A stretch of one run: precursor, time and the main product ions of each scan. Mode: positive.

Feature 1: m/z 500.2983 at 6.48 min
+++ (30-100%)	106.0666	124.0750	125.0009	181.0295	186.0323	204.0437	260.0705
++ (10-30%)	119.0831	123.0354	161.0596	193.0480	217.2172	220.9434	223.0993	226.9563	236.1470	256.2974	257.0946	260.3116	263.0351	270.1316	289.1483	297.9220	302.8847	311.1770	317.2020	357.2086	465.2360

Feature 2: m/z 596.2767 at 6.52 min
+++ (30-100%)	491.2481	509.2635
++ (10-30%)	104.1078	107.9707	109.0986	120.9727	146.9848	195.0065	207.9986	208.9985	211.0896	266.9809	288.9248	299.9649	311.1522	371.2226	389.3073	389.3728	411.2977	429.2939	429.3221	433.3166	472.4406	492.2547	510.2764	510.3514	535.2747	536.2675

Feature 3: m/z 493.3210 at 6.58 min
+++ (30-100%)	109.1027	239.2373	279.1922	313.2718
++ (10-30%)	89.0739	104.1098	124.1216	137.1294	165.1719	184.0792	193.1556	197.0389	214.9293	221.2343	254.9385	263.1251	273.1160	275.0203	314.2769	325.1120	347.2657	359.2988	385.2249	423.2302	431.2805	439.2898	491.2986	491.3153

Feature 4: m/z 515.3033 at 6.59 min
+++ (30-100%)	104.1077	109.0653	109.1111	135.0040	135.0780	184.0820	203.0569	238.0498	251.1239	259.0766	267.1142	275.1359	277.9655	282.1285	289.9405	297.1328	305.2129	326.1751	327.1764	331.1758	341.1845	411.2668	412.2441	437.1861	441.2693	500.4681	513.3004	513.3319

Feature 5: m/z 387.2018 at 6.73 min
+++ (30-100%)	324.3259	325.3348
++ (10-30%)	107.0814	120.0691	124.0176	170.1663	171.0813	191.1806	205.0557	215.0989	221.0767	226.9086	248.9027	271.1320	285.1791	299.1283	300.1238	303.1828	335.1794	370.8014
+ (0-10%)	146.8813	184.0823	207.0784	244.1003	292.9988	324.6678	342.3698	385.1788

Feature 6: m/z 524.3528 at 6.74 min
+++ (30-100%)	184.0745
++ (10-30%)	95.0832	98.9843	125.0036	153.0568	235.1237	245.0963	250.1602	255.0248	259.1058	265.1147	281.1037	291.2267	299.1133	311.9289	339.1590	371.1886	387.3104	395.9551	404.2269	407.0527	408.3225	435.2963	435.3702	436.3144	442.2195	506.3496	524.3572

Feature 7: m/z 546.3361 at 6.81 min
+++ (30-100%)	104.1072	487.2783
++ (10-30%)	341.3075	488.2849
+ (0-10%)	107.9708	125.1326	133.0917	146.9831	171.1203	194.0725	207.9929	221.1240	270.3161	301.1520	306.0134	323.1597	325.1878	330.8828	333.1674	335.1355	342.3074	380.8747	433.1844	441.2113	459.3525	487.3639	489.2861	527.3507

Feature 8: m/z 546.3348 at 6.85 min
+++ (30-100%)	104.1054	487.2787
++ (10-30%)	121.1041	145.0971	146.9851	184.0800	192.0761	206.1287	227.0555	238.1147	263.0805	270.3216	271.1042	367.0555	396.2126	445.2885	456.8058	459.2122	488.2939	489.2985	491.2691
+ (0-10%)	208.0045	347.2516	383.1739	398.8195	461.3470	462.2622	487.4565

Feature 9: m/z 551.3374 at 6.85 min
+++ (30-100%)	184.0740
++ (10-30%)	100.0803	125.0036	137.1051	137.1331	171.0345	179.0996	220.9407	223.0935	233.1535	255.1234	276.1640	280.1270	295.1605	295.1882	305.1718	305.2030	317.2130	321.2131	362.2821	375.2487	386.8446	405.0557	409.9086	422.3105	440.8355	461.2444	532.3627

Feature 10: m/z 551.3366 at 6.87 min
+++ (30-100%)	137.0981	144.9677	177.1156	184.0750	211.0928	223.1203	252.0841	277.2267	294.0593	313.1640	315.8605	319.2011	319.2331	322.1376	337.8922	367.3110	375.2778	424.8869	446.2423	451.4959	461.3556	471.2440	473.3546	486.9075	489.2862	500.8076	520.4002	549.3690

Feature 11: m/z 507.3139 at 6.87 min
+++ (30-100%)	146.9827	154.1248	197.1371	217.0444	222.9010	225.0807	240.9083	276.2170	308.9066	333.8401	345.2002	352.1829	355.1583	381.1742	382.2318	383.8404	399.1058	414.8027	414.8553	417.1772	421.2683	423.2763	427.2490	460.3089	481.2503	487.3248	491.3486	505.3290

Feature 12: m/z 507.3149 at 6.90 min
+++ (30-100%)	132.9884	158.9651	165.0826	181.1185	199.1005	210.0356	221.1416	239.0858	260.9284	280.2066	293.0973	319.8837	336.8718	342.8926	345.2441	363.2066	363.2938	381.1582	395.8122	402.8194	404.1945	407.2090	409.7993	420.2757	421.3004	447.2092	487.2934	487.3417

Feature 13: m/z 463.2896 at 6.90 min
+++ (30-100%)	132.9884	155.0104	180.1075	186.0775	220.9315	221.1002	221.1890	243.1185	253.1117	279.0385	293.1689	294.3130	298.9112	302.8985	307.1877	312.3248	312.8889	317.2480	319.1971	329.1545	331.2484	382.2507	392.3057	403.3028	405.2338	447.1587	461.2686	461.3507

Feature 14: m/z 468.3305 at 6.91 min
+++ (30-100%)	294.3164	295.3199	312.3254
++ (10-30%)	98.9802	107.9687	137.1353	145.0993	157.0114	165.0212	198.9770	211.1244	295.1520	296.3152	301.8845	307.2958	313.3377	331.1484	337.8881	345.2071	387.1495	392.2925	393.2817	398.8310	404.7829	407.2499	429.4231	448.3141	466.3461

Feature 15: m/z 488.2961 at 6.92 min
+++ (30-100%)	176.9932	445.2692
++ (10-30%)	120.9658	446.2739
+ (0-10%)	135.0804	145.9960	157.1161	179.0647	195.0049	209.1539	220.9699	222.1964	291.1652	306.8597	366.3118	370.8738	375.2867	383.1538	385.2056	387.2551	398.1674	399.2881	427.2552	428.2588	445.3519	447.2821	471.3166	486.3535

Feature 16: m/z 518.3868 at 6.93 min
+++ (30-100%)	104.1088	132.0970	147.0789	175.9545	201.0484	202.0458	225.0444	253.1148	257.0689	260.8897	266.8964	278.1847	289.1007	289.2158	319.1685	319.2290	321.2090	354.9102	375.9462	383.1889	407.3092	413.3319	422.9439	448.3755	459.3123	501.3636	511.3185	511.7867

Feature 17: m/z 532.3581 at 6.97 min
+++ (30-100%)	473.3025	474.3041
++ (10-30%)	104.1078
+ (0-10%)	105.1146	107.0649	146.9825	185.9962	219.0073	222.9924	229.1023	237.1115	249.1826	309.0709	312.8083	333.3929	343.1915	363.2411	373.2466	376.3096	417.1527	429.2621	442.1945	445.2506	475.3066	497.1532	499.3521	507.1516	529.3364

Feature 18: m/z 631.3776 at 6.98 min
+++ (30-100%)	327.1940	328.2007
++ (10-30%)	329.1986	373.2440
+ (0-10%)	121.0656	164.0768	181.0786	184.0769	187.1516	226.9536	288.9117	294.3187	294.8686	295.1557	361.2374	364.1520	406.2421	447.2433	450.8575	463.8252	477.2768	486.2313	511.2922	563.8749	565.7478	603.3703	613.2510	629.4026

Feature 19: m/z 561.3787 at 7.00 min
+++ (30-100%)	123.0818	136.1257	176.9962	197.0754	235.1297	247.1974	282.9852	307.1214	328.1480	330.6801	353.9288	365.2997	376.2552	384.2456	401.1635	404.4987	406.8918	418.0551	427.2032	447.2597	457.2946	459.3268	467.2772	499.3117	503.3666	505.3869	559.3138	559.4315

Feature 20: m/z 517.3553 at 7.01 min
+++ (30-100%)	155.0080	182.0331	209.0879	216.1802	263.1223	263.1934	274.0875	305.1994	315.1497	335.2559	364.8889	385.3037	406.2018	419.3055	435.3203	436.9828	450.8362	457.3629	458.2954	459.3670	461.3265	464.0908	469.2757	473.3759	479.2220	480.2551	515.2869	515.3416

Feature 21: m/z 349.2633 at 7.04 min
+++ (30-100%)	179.1437	180.1462
++ (10-30%)	123.0798
+ (0-10%)	91.0553	95.0521	104.9686	105.0713	107.0870	109.0644	119.0853	121.8529	123.1217	135.0788	137.0910	145.1017	149.0187	156.0976	157.1038	163.1150	167.1413	179.0009	186.0450	233.1625	233.1959	254.9516	275.2165	283.1828	331.2667

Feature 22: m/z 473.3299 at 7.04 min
+++ (30-100%)	107.9667	133.1009	158.9601	204.9360	207.2043	231.1339	270.9205	272.1700	279.2115	294.1853	300.9207	337.1898	342.8301	357.1824	361.1048	372.1323	375.2484	393.2390	403.2037	404.1787	411.2471	415.2766	425.2271	429.8482	455.2202	457.3228	459.7451	471.2542

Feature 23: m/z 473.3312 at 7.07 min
+++ (30-100%)	121.0634	145.0995	163.1528	166.0918	182.9473	189.0185	208.0706	209.0837	217.0796	223.1233	269.1482	277.1372	294.2163	298.8634	303.1864	305.2066	342.2080	372.2439	376.2209	377.2213	386.9308	387.1579	392.2928	393.2512	431.2774	434.2666	455.2043	471.3131

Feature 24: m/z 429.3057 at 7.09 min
+++ (30-100%)	101.9505	122.9870	129.0974	158.9680	163.0764	167.1141	179.9795	185.1314	197.0811	201.0261	203.0714	203.1082	222.9181	244.9903	249.1602	281.7948	299.0456	312.1820	312.2910	317.1739	330.8685	333.1784	358.2365	367.1201	371.0850	372.2476	373.2043	387.2203

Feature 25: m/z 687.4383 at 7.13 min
+++ (30-100%)	355.2241
++ (10-30%)	315.2197	356.2279	357.2192	401.1469
+ (0-10%)	140.1438	237.1477	246.1249	280.7728	285.9351	288.1436	297.1276	302.8841	332.9670	356.2683	359.2496	359.9968	378.1639	391.1100	415.1379	415.2312	415.2596	431.9625	433.2581	438.8476	491.7928	544.2556	632.1050

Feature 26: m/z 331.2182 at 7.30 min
+++ (30-100%)	105.0707	107.0480	117.0685	119.0861	131.0853	133.0985	143.0846	147.0782	161.0947	163.1114
++ (10-30%)	91.0518	95.0498	103.0539	108.0508	109.0630	109.1015	111.0821	122.0899	125.0922	129.0705	133.0638	148.0868	158.1026	166.8795	172.0870	184.0762	185.0983	240.1233

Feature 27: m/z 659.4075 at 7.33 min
+++ (30-100%)	353.2091
++ (10-30%)	329.2078	354.2119
+ (0-10%)	174.9342	183.0654	215.1307	274.1826	276.9644	321.9155	330.2112	331.1829	332.9563	352.4025	353.2565	355.2176	355.3038	356.2310	425.2758	431.8263	453.1753	459.1899	463.7986	473.1458	510.3062	519.2783	564.7863	572.1837	599.2065

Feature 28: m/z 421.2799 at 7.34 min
+++ (30-100%)	149.0236	403.2802	404.2859
++ (10-30%)	107.0814	128.0525	131.0849	133.1032	135.0828	148.0413	176.0682	203.1054	204.1106	205.1298	259.1025	298.1102	320.2257	337.1534	339.2505	351.1936	353.2148	362.2630	363.2940	364.2961	367.2003	385.2722	401.2913	403.3710	417.1200

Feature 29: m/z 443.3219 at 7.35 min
+++ (30-100%)	111.1160	145.0683	181.0811	183.1007	203.0657	205.1241	220.9317	235.1359	252.0839	259.1057	276.9250	296.8813	304.1121	316.1150	317.2057	322.2303	323.1812	342.9112	360.9007	363.3016	367.2037	368.2267	400.2633	401.3032	422.2979	423.2309	428.2776	441.2361

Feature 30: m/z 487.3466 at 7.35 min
+++ (30-100%)	367.1920	368.2036	403.2749
++ (10-30%)	135.0065	155.0873	171.0423	213.1129	217.9982	239.1321	247.9209	295.1556	302.0576	306.8810	315.1215	316.1256	317.9008	328.8876	345.2776	370.6672	376.8733	383.1737	385.2138	400.8130	428.0553	429.2378	471.3257	476.5377	485.2760

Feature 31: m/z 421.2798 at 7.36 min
+++ (30-100%)	401.2860	403.2832	404.2859
++ (10-30%)	111.0527	113.0964	141.0735	147.0400	147.1197	152.1491	153.0587	159.1153	193.0889	204.1270	209.0786	213.8944	259.1722	281.1661	303.2823	331.2983	335.1746	350.2905	362.2050	363.3118	367.2002	374.2995	387.2268	405.2866	419.3028

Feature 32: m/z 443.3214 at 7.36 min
+++ (30-100%)	107.0851	111.9922	181.0827	191.1112	194.9851	263.1602	264.8514	303.1402	304.9516	310.9059	311.2982	314.1320	317.1693	329.0923	330.1184	345.8351	353.2206	364.1886	367.1952	371.1796	387.2830	389.2227	399.2037	401.0269	441.2142	441.2518	441.3103	441.3772

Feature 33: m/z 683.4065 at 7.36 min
+++ (30-100%)	353.2063
++ (10-30%)	135.0015	184.0816	215.1420	235.1290	253.1111	273.9285	279.1176	313.1029	350.2384	354.2089	355.2063	355.2694	369.2383	385.2438	402.2673	429.2530	494.8954	557.7367	573.1210	580.0837	680.3499
+ (0-10%)	305.2401	347.9033	401.2661	405.2625	424.9632	513.8541

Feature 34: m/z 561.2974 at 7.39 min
+++ (30-100%)	195.0020
++ (10-30%)	121.1067	143.1088	149.1373	183.0892	196.0007	263.1731	279.1973	287.9169	307.1484	308.1397	310.8917	323.0549	349.1479	350.9127	367.3193	368.3307	369.3146	375.2163	398.8299	405.2263	407.3243	413.3147	449.8379	469.2654	472.8332	503.0526	559.3897

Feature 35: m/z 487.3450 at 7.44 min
+++ (30-100%)	123.0461	137.0975	189.0176	226.9526	227.1205	231.0393	237.0798	259.0759	281.1392	302.1394	309.1781	311.1654	331.2509	343.7802	357.2375	365.2830	374.8616	383.1546	400.2578	403.3095	427.1812	427.4445	444.3546	445.2487	455.4139	471.3080	485.1065	485.3500

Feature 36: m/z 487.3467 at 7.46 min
+++ (30-100%)	98.0319	153.0219	217.0437	231.1304	251.1584	255.1322	256.9346	268.1655	294.9122	302.8979	331.2153	357.2396	359.2382	369.2111	370.2237	383.1494	405.2308	405.2709	414.2179	417.2727	422.8165	429.1626	445.2620	445.3250	471.3333
++ (10-30%)	220.9371	393.1948	431.3174

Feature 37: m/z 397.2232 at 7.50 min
+++ (30-100%)	121.0652	137.1327	153.1327	159.1154	162.9693	163.1141	173.0963	179.0886	179.1470	192.0231	201.0312	203.1048	222.1308	223.0839	232.1935	251.0937	262.0929	271.1356	272.1360	273.1059	275.1917	299.1722	303.0780	307.2324	341.1834	360.2649
++ (10-30%)	141.0665	395.1505

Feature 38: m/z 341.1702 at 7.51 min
+++ (30-100%)	91.0531	105.0785	110.9794	112.0112	117.0717	135.0177	137.0325	140.0189	146.1101	149.0267	158.0377	175.0314	177.0620	179.1044	180.0822	183.0369	185.1336	189.0453	196.0482	197.0862	204.0646	208.0469	210.0583	212.0551	225.0752	227.1088	232.0764	251.1005

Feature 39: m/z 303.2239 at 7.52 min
+++ (30-100%)	91.0540	105.0694	107.0866	119.0859	121.1007	131.0850	133.1009	147.1170	161.1315	173.1318
++ (10-30%)	93.0683	109.0997	135.0824	135.1160	141.0690	143.0841	145.1010	148.0842	149.0974	157.0997	159.0798	159.1169	175.1528	187.1507	201.1252	201.1660	213.1709	243.2097

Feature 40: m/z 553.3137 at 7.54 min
+++ (30-100%)	105.0684	119.0854	121.1027	125.0970	131.0881	133.1008	143.0864	145.0988	155.0869	157.1005	171.1164	173.1333	197.0984	199.1518	210.1377	211.1480	212.1518	220.1280	224.1511	234.1401	235.1470	237.1636	243.1229	245.1158	271.1441	291.2178	299.1779	479.2598

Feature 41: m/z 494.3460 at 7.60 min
+++ (30-100%)	322.3467
++ (10-30%)	104.1098	122.0726	123.1192	137.0583	158.9600	208.9697	210.1047	220.9403	223.9024	239.0949	251.1303	251.1587	254.9323	259.2432	320.8987	322.1549	323.3451	332.0238	340.3611	353.9360	383.2551	409.1548	409.1951	420.3244	476.3495	492.3142	494.3441

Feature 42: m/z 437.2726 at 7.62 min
+++ (30-100%)	403.2825
++ (10-30%)	203.0964	204.9754	205.1179	209.1076	231.1970	239.8492	244.9087	262.9087	266.2754	319.1290	323.1555	327.9276	333.1958	336.8896	345.2361	349.1973	350.1951	369.2692	375.2708	385.2744	393.1908	401.0552	404.2847	405.2809	419.2714	434.2819	435.3899

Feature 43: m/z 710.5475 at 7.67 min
+++ (30-100%)	355.2236	356.2298	378.3318	379.2238
++ (10-30%)	379.3348	380.2330
+ (0-10%)	153.1354	158.9625	221.1800	230.0790	262.1771	273.1030	275.1591	317.1593	318.8806	333.2689	357.2498	362.8500	377.2632	378.2031	378.4121	381.1425	438.8814	576.9257	624.9858	638.8182	655.3519	675.8788

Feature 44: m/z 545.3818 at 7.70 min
+++ (30-100%)	123.0377	128.9572	142.0565	155.0922	218.1304	218.9365	230.9040	230.9282	249.9083	285.8717	310.9102	321.1629	345.2294	355.2142	359.2502	378.3311	392.8878	403.2750	404.8391	408.2982	441.1778	446.2671	447.3709	464.8284	477.2068	488.3529	541.2938	543.3495

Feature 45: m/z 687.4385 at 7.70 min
+++ (30-100%)	355.2267	356.2295
++ (10-30%)	107.9708	165.0519	171.1073	172.1162	184.0768	194.9329	226.1715	262.9351	265.1114	291.1688	307.1633	354.9254	358.4378	365.2919	366.8759	398.8868	429.2624	437.2198	453.8794	479.2872	486.3407	529.2765	600.2941	607.2625	684.4432	685.4172

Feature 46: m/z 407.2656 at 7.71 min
+++ (30-100%)	281.1700	295.1533	296.1565
++ (10-30%)	109.1019	134.1039	134.9973	158.9702	160.9811	163.1222	169.0440	183.0603	237.1758	240.1828	253.1341	255.1296	265.0823	271.1761	278.1451	282.1711	283.1695	288.9150	305.2342	316.2459	320.1438	347.2589	349.1640	349.2272	357.2389

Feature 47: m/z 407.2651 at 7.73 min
+++ (30-100%)	281.1727	282.1840	295.1552
++ (10-30%)	104.1137	109.0985	129.0564	129.0790	132.0968	135.0062	165.0235	167.0982	179.0777	181.1718	185.0849	195.1103	197.0779	198.9373	226.8929	251.0921	270.9362	289.1274	296.1507	310.8780	310.9517	319.1894	345.1880	405.2267	405.2788

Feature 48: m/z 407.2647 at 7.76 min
+++ (30-100%)	149.0986	211.0402	222.1279	224.9128	229.1589	295.1474	296.1560	307.8467	337.7339	338.3449	365.2303	405.2068
++ (10-30%)	123.0794	135.0039	172.1133	181.9414	186.1315	200.0589	249.0873	257.9724	275.2842	281.1729	296.3391	297.1661	317.1908	330.2019	351.1667	405.3350

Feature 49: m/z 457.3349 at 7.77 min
+++ (30-100%)	101.9502	119.0894	132.9881	140.1461	146.9870	171.0367	177.1654	203.0113	209.0874	222.1872	272.9152	295.1910	299.2032	311.1834	313.1983	314.2099	320.2392	333.1558	336.9005	349.1631	353.1311	368.9059	369.1544	401.3063	441.1560	455.2575
++ (10-30%)	171.1538	415.1866

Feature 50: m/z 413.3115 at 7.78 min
+++ (30-100%)	125.1325	145.1041	158.9575	184.0631	206.8949	207.1497	217.1144	227.0552	236.0459	296.1990	297.1463	315.1953	316.8581	367.1988	399.1847
++ (10-30%)	153.0910	189.0237	205.1495	249.1474	289.0737	313.2163	331.2084	370.2455	410.2747

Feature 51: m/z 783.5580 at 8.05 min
+++ (30-100%)	403.2820
++ (10-30%)	385.2697	404.2852	407.2779
+ (0-10%)	273.1519	386.2731	405.2894

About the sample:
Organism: Acropora yongei
MS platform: maXis
Sample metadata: material: coral tissue extract; method: C18 UPLC, positive ESI, maXis Q-TOF; extract: 70% methanol
Dataset: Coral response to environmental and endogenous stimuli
